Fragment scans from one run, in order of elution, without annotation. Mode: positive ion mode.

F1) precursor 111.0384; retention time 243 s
mz,intensity
91.0227,81
93.0346,100
97.0266,35

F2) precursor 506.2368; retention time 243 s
mz,intensity
137.0639,9
138.0605,14
145.0517,9
153.0972,9
229.0843,10
235.0747,16
309.1491,100
310.1483,26
471.1991,36
472.2067,10

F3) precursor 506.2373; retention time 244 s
mz,intensity
89.8619,10
90.0599,8
161.0562,13
175.0977,9
182.0147,9
216.1096,12
229.0802,9
309.1480,100
310.1520,11
471.2057,16

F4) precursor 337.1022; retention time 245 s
mz,intensity
165.1216,28
182.1033,27
237.1151,24
277.1653,27
309.0754,28
315.1124,23
320.2145,32
334.1223,27
335.1832,22
337.0972,100

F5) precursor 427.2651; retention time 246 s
mz,intensity
85.0656,14
145.1020,13
168.0956,15
213.0780,13
219.1449,12
331.0118,20
334.8240,12
355.1711,14
371.2148,13
427.2667,100

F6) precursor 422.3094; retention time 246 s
mz,intensity
153.0948,51
173.1251,63
219.1773,51
229.1416,100
269.1787,84
280.8678,52
351.2538,50
374.1353,56
401.1100,51
403.2509,61

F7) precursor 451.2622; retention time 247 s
mz,intensity
99.0422,41
211.0949,43
225.0047,50
229.1296,51
302.9272,41
333.1683,46
337.2036,44
365.9746,51
432.2869,44
451.2648,100

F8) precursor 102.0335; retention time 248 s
mz,intensity
79.0171,100
80.0198,52
88.0218,61
90.0070,9
91.0834,14
97.0266,48

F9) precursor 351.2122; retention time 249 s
mz,intensity
93.0692,46
129.0468,50
159.1153,39
177.0868,47
202.1144,39
256.9839,41
317.1909,35
333.2054,37
335.1697,40
351.2147,100

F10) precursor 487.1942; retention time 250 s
mz,intensity
167.0354,13
177.0569,20
194.0873,15
200.1269,13
227.1239,14
263.1166,13
315.2007,16
325.1419,100
325.2000,15
326.1433,33

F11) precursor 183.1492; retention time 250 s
mz,intensity
97.9649,24
111.0400,25
115.9661,26
120.0824,19
141.0927,22
141.9581,26
155.0665,20
156.1384,100
159.9691,17

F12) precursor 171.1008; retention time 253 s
mz,intensity
76.8822,44
79.9842,5
99.0426,100
107.0830,30
108.0831,49
125.0938,34
144.1122,43
156.9534,35

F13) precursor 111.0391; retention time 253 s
mz,intensity
88.0216,80
97.0281,87
99.0103,90
102.0340,100

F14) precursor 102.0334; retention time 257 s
mz,intensity
79.0236,53
88.0250,69
97.0287,100
100.0320,55

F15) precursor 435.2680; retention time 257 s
mz,intensity
123.0414,69
125.0851,68
167.0759,60
193.1193,67
217.1045,61
319.1393,67
356.1236,65
416.2649,68
433.2190,100
433.2501,69

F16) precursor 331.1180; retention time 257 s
mz,intensity
90.0562,24
105.0351,35
149.0595,100
155.1062,25
189.0249,23
193.1580,21
202.1033,21
277.2141,42
278.1792,30
320.1330,36

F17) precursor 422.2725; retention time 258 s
mz,intensity
125.0963,23
189.1087,33
217.1431,26
218.1436,21
227.1297,23
245.1400,34
245.1691,17
359.0708,13
369.2303,18
387.2379,100

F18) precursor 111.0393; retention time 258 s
mz,intensity
87.0027,77
90.9488,68
95.0803,61
97.0292,68
99.0145,94
105.0135,74
111.0381,100

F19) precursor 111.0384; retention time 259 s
mz,intensity
88.0224,48
97.0305,77
97.9000,59
99.0096,100
99.0383,13
100.0299,65
102.0321,71
105.0135,67
111.0380,65

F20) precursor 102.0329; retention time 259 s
mz,intensity
79.0213,72
88.0234,100
97.0289,60

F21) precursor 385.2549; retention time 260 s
mz,intensity
97.0678,100
153.0949,79
165.0578,68
203.1389,81
216.1389,76
263.1166,91
286.1398,69
291.1655,87
353.1846,72
376.1878,68

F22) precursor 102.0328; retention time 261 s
mz,intensity
81.0779,11
87.6036,13
88.0217,49
88.5214,50
90.5284,53
97.0306,50
97.7407,25
99.5287,100

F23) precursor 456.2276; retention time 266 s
mz,intensity
167.0662,40
211.0910,39
225.1210,43
239.1269,63
261.1533,45
309.1124,44
323.3635,45
423.1434,49
439.3213,49
456.2325,100

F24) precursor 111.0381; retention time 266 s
mz,intensity
79.0164,93
87.0017,100
88.0226,87
97.0246,49
97.8980,20
99.0144,95

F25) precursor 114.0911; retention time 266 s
mz,intensity
98.7515,19
114.0928,100

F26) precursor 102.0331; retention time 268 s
mz,intensity
79.0182,100
97.0305,80

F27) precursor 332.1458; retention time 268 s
mz,intensity
87.0425,39
137.0673,37
137.0999,47
149.0581,100
165.0730,36
181.9959,42
188.0911,36
230.1990,38
247.1026,47
253.2118,40

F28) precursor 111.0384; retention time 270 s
mz,intensity
93.9785,8
97.0286,100
99.0125,75

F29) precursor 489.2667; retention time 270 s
mz,intensity
180.8366,59
181.0880,61
202.1088,63
227.1281,55
245.1370,100
278.0563,51
283.1546,81
350.6746,52
471.2525,57
471.3199,52

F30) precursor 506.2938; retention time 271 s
mz,intensity
95.0880,46
183.1025,46
227.1242,100
285.8538,63
311.2214,48
389.2388,46
471.2589,75
485.7463,48
489.3501,49
499.0017,49

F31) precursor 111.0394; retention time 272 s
mz,intensity
87.0066,100
88.0217,40
89.0159,32
91.0265,38
93.0366,34
96.0093,46
97.0286,51
99.0121,60

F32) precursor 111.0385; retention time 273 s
mz,intensity
77.9984,88
88.0264,68
100.0359,100

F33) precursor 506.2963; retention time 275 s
mz,intensity
107.0852,47
151.8796,42
193.1219,44
228.1286,44
254.1491,46
372.1921,43
451.2894,44
453.3357,45
455.2552,43
471.2589,100

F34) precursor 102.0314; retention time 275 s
mz,intensity
97.0318,100
99.5312,54

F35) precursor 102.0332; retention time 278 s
mz,intensity
79.0147,41
88.0221,100
97.0286,44

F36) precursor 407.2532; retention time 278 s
mz,intensity
97.0638,40
125.1006,35
139.0507,37
140.0791,45
156.1526,36
211.0978,40
244.1274,40
364.7168,44
373.1554,33
407.2520,100

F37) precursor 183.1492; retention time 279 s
mz,intensity
89.9391,22
90.9468,24
95.0511,33
131.9797,34
141.9653,20
149.0995,21
156.1383,25
163.0741,25
165.0883,32
183.1469,100

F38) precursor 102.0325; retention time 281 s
mz,intensity
79.0164,19
88.0237,100
91.0264,47
97.0302,99
100.0398,63

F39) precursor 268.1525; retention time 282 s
mz,intensity
77.0723,55
109.1003,58
113.0939,51
125.1005,78
139.0738,56
157.0556,67
178.0457,50
200.7995,52
213.0764,50
268.1514,100

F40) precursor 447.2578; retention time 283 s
mz,intensity
121.1040,46
146.0951,42
149.0590,51
151.1064,43
199.1437,53
241.1416,100
245.1330,66
345.0461,47
395.1442,45
445.2662,50

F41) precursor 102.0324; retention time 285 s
mz,intensity
79.0165,27
88.0220,100
92.0994,7

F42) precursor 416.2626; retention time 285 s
mz,intensity
147.0819,59
167.0842,54
183.1376,56
189.1204,68
211.1342,100
211.1671,77
237.9700,64
286.1330,54
351.1476,59
355.2235,55

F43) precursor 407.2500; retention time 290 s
mz,intensity
106.0504,32
139.0519,38
244.9731,35
249.1540,26
277.1356,26
293.1772,28
335.1844,32
377.2257,27
405.1465,26
407.2513,100

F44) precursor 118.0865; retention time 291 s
mz,intensity
100.0339,9
118.0850,100

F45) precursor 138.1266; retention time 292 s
mz,intensity
93.0654,45
102.9680,41
110.0973,80
120.0998,26
138.1289,100

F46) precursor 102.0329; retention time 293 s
mz,intensity
79.0167,90
88.0227,100
97.0246,88

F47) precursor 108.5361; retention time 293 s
mz,intensity
86.9998,97
89.9618,100
90.0448,10

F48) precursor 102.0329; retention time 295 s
mz,intensity
79.0174,53
88.0250,100
94.0479,54
97.0304,47
100.0299,48

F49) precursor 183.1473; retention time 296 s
mz,intensity
97.9748,53
112.9588,47
141.9566,49
150.0575,38
156.1366,100
157.1455,55
159.9663,83
160.9739,56
165.0527,37
177.9769,53

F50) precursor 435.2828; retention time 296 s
mz,intensity
139.0470,30
169.0842,45
228.1707,38
230.7635,32
277.8343,31
283.1614,40
301.2101,44
321.1296,30
329.1879,32
435.2836,100

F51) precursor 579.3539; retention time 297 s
mz,intensity
113.0581,37
191.0720,43
231.1308,40
255.1072,36
279.0617,40
293.1737,37
332.0580,40
476.2769,38
577.3416,49
579.3459,100

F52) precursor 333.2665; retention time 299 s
mz,intensity
112.0816,57
121.0953,59
139.1138,53
149.0414,62
149.0607,100
150.0641,61
161.1228,67
233.0705,66
245.1069,56
315.1973,54

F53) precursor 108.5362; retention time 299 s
mz,intensity
87.0036,31
97.5149,42
98.0161,37
98.5116,100

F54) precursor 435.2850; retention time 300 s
mz,intensity
111.0799,15
139.0510,100
196.9728,16
260.0686,17
263.0232,16
402.2319,16
403.0949,22
404.1059,18
433.1542,58
435.2831,67

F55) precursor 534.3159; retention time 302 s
mz,intensity
143.1046,75
205.1271,74
206.0563,82
223.7480,82
289.0086,82
304.2088,76
343.2134,72
399.2450,100
406.1825,86
515.3109,82

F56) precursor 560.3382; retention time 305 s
mz,intensity
167.0610,79
259.1363,79
331.2143,91
331.2397,81
398.2643,76
403.2229,76
445.2033,94
445.2747,99
452.7687,91
558.2375,100

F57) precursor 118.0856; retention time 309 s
mz,intensity
79.0536,14
94.1617,15
104.5494,16
118.0843,100

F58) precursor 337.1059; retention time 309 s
mz,intensity
101.0584,74
109.0671,100
181.0772,67
182.0844,59
189.1039,60
298.1470,67
299.2809,68
320.2073,78
335.2205,62
335.3115,65

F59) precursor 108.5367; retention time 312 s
mz,intensity
96.0111,40
97.5130,50
98.5117,100
100.1274,11

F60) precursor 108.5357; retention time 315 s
mz,intensity
87.0018,45
95.5092,44
97.0247,45
97.5120,100
97.5385,11
98.5108,59
99.5276,64

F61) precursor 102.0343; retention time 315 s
mz,intensity
88.0234,100
97.0273,55

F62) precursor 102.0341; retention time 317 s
mz,intensity
79.0165,39
88.0217,100
97.0287,99

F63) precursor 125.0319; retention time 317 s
mz,intensity
107.0627,100
110.0369,85
111.0275,73

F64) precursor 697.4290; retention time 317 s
mz,intensity
80.9473,48
193.0862,49
211.1326,51
256.0640,50
288.3266,56
553.0693,47
631.8052,47
653.3069,67
662.4084,77
697.4304,100

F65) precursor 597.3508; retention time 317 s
mz,intensity
125.0985,76
140.1216,100
237.1093,84
253.1868,74
255.0947,76
341.0258,84
407.1650,75
441.1819,86
465.2824,74
595.3083,85

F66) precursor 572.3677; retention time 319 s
mz,intensity
140.9959,64
167.1433,59
227.1332,67
263.1682,59
352.8371,59
369.2299,62
455.1450,63
531.4925,65
539.3169,100
556.3417,72

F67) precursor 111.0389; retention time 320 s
mz,intensity
74.9733,54
79.0164,100
88.0189,66
90.9013,15
97.0282,90
98.8622,22
99.0144,80
105.0195,86

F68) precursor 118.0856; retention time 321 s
mz,intensity
98.9591,12
118.0862,100

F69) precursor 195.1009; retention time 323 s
mz,intensity
95.0453,38
101.0585,36
142.9785,46
149.0607,37
149.1286,34
155.9316,47
167.0700,81
168.0752,27
179.1004,42
195.0981,100

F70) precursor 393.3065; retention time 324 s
mz,intensity
93.0750,79
189.1178,49
208.1649,52
219.1067,48
290.2452,48
317.1414,53
321.2507,50
335.2950,100
357.2295,71
391.2576,52

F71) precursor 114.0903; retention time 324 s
mz,intensity
112.5830,13
114.0915,100

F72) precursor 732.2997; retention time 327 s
mz,intensity
145.0302,34
177.0548,100
189.0549,38
189.1287,38
247.0622,34
292.1568,40
300.6790,40
364.9599,33
522.2205,39
628.0028,34

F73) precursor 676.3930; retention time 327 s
mz,intensity
117.0884,76
196.1032,87
213.0404,77
223.1003,87
234.1734,84
347.2136,96
381.2092,91
390.8998,100
673.3715,83
674.5051,92

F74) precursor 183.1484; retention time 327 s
mz,intensity
88.9334,62
97.9669,71
125.9871,53
141.9559,37
141.9725,26
156.1367,62
157.1405,46
159.9686,100
179.0233,65
183.1510,42

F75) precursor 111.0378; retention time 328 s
mz,intensity
88.0226,79
97.0285,100
99.0155,84

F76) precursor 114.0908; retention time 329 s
mz,intensity
113.0199,21
113.9602,27
114.0303,30
114.0900,100

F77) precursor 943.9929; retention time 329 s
mz,intensity
245.1315,35
307.1350,30
311.1897,40
733.7866,32
751.2999,32
785.0847,33
819.5385,33
888.1401,27
909.4915,30
943.9884,100

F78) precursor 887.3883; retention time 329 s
mz,intensity
130.0627,79
287.1660,80
381.2398,84
435.2095,85
659.1622,90
715.1979,97
752.3737,100
754.4910,92
850.3903,84
883.4363,80

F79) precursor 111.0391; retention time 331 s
mz,intensity
88.0227,100
92.9580,82
99.0145,78
99.9563,30
100.8927,26

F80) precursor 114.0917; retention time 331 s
mz,intensity
96.9914,25
114.0904,100

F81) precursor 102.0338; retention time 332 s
mz,intensity
79.0169,27
88.0219,100
91.0322,34
96.9385,13
97.0307,40
100.0319,24

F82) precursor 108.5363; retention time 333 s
mz,intensity
79.0218,100
86.0070,86
87.0926,28

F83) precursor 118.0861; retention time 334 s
mz,intensity
114.0049,13
118.0855,100

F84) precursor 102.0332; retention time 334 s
mz,intensity
79.0342,47
80.4561,21
88.0217,100
90.5232,66
99.5300,63

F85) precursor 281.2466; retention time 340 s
mz,intensity
90.9753,76
111.1133,100
136.0939,100
165.1293,76
167.0328,88
183.1322,91
245.0726,77
246.2316,83
256.0606,92
264.2593,89

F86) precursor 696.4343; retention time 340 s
mz,intensity
155.1383,27
184.1802,32
223.1299,38
275.1633,34
309.2257,27
340.2155,100
379.1392,29
429.1884,28
460.4021,29
501.1535,30

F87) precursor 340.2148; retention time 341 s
mz,intensity
101.0965,24
141.1281,24
158.0464,35
159.0515,28
183.1755,100
184.2072,26
253.1709,22
305.0520,25
338.1060,35
340.2173,26

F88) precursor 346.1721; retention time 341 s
mz,intensity
107.0832,14
114.0899,19
163.0015,100
165.0069,12
181.0181,14
241.1856,13
255.1231,13
276.1998,14
325.0818,13
346.1699,17

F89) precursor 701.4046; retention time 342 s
mz,intensity
142.9525,44
183.1888,48
209.1470,47
264.3014,45
286.0120,51
345.1743,100
386.2327,49
473.2966,42
667.3525,90
701.4041,50

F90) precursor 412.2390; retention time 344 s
mz,intensity
193.1496,52
207.1594,51
301.0929,45
335.1481,100
337.1126,47
342.1353,63
343.1952,43
348.3371,48
352.2289,44
383.2420,47

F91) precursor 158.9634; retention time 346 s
mz,intensity
117.9331,100

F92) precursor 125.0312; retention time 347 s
mz,intensity
101.0325,68
103.0809,29
125.0332,100

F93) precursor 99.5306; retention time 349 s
mz,intensity
79.0183,85
88.0246,21
97.0292,100

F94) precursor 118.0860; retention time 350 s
mz,intensity
110.9688,2
118.0866,100

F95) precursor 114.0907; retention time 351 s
mz,intensity
113.7949,25
114.0913,100
114.1705,11

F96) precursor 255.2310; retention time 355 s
mz,intensity
111.0820,53
117.0691,46
139.1091,38
167.1382,39
171.1456,46
195.1757,45
213.9292,40
219.2116,48
219.2451,37
255.2279,100

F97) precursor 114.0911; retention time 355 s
mz,intensity
75.8746,26
114.0912,100

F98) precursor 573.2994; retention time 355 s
mz,intensity
181.0934,55
201.1463,52
263.1973,52
313.2744,100
314.2736,71
383.2731,43
521.3532,51
540.5411,45
558.4962,48
571.2625,51

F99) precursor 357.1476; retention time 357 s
mz,intensity
107.0872,26
125.0983,33
135.1191,29
189.1613,31
217.1423,73
218.1512,28
340.2548,29
355.1543,75
355.2382,31
357.1461,100

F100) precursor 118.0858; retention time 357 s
mz,intensity
118.0858,100

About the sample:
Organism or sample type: Homo sapiens
Instrument: maXis
Method: C18 positive ESI, maXis Q-TOF
Treatment: personal products resumed
Time: week 8.5
Material: skin swab, Arm
Clinical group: healthy
Data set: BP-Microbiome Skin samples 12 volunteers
